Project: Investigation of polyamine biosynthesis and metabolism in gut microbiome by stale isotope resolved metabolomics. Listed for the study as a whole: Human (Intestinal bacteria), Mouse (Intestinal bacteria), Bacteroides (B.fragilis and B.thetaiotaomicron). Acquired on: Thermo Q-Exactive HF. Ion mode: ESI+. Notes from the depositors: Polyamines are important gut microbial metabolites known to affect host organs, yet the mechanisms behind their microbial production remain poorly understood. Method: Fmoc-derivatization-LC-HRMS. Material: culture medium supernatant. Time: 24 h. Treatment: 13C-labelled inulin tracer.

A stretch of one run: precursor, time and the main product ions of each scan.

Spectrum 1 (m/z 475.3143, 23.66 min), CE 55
>50% at m/z 50.3238,53.6935,57.3154,72.8045,77.2620,81.8349,94.5805,106.6751,113.3911,125.8979,238.0746,406.8263.

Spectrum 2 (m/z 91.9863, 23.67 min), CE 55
>50% at m/z 54.5185,56.8521.

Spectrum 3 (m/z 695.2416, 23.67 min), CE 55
>50% at m/z 50.9112,120.8985,159.0373,298.9738,379.8751,468.7137,667.2904.

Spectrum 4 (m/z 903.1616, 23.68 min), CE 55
>50% at m/z 96.9343,106.0072,151.9672,200.1149,277.3011.

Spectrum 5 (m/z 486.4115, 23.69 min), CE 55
>50% at m/z 71.9939,81.9787,155.1224,283.9810,286.1477.

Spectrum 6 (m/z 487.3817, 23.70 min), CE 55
>50% at m/z 50.9157,61.9196,322.2896,422.0128.

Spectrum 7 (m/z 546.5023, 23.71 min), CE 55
>50% at m/z 51.6643,102.2412,102.9752,110.2815.

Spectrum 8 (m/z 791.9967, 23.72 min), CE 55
>50% at m/z 56.6483,60.6416,64.9124,89.9996,199.0283,364.4785,428.6088.

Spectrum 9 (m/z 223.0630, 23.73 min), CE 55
>50% at m/z 50.7269,54.4510,60.3193,107.0657,140.9396,141.6019,144.2486,168.7133.

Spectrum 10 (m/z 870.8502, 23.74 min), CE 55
>50% at m/z 119.1524,164.7971,167.1317,176.1543,254.9300,291.7897.

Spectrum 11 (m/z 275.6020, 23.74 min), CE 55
>50% at m/z 51.4533,53.8070,64.7484,66.0424,69.2145,107.0671,127.5435,142.6886,162.9380.

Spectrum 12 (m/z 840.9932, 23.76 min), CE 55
>50% at m/z 62.9270,210.8465,279.1101,308.8441,408.2313.
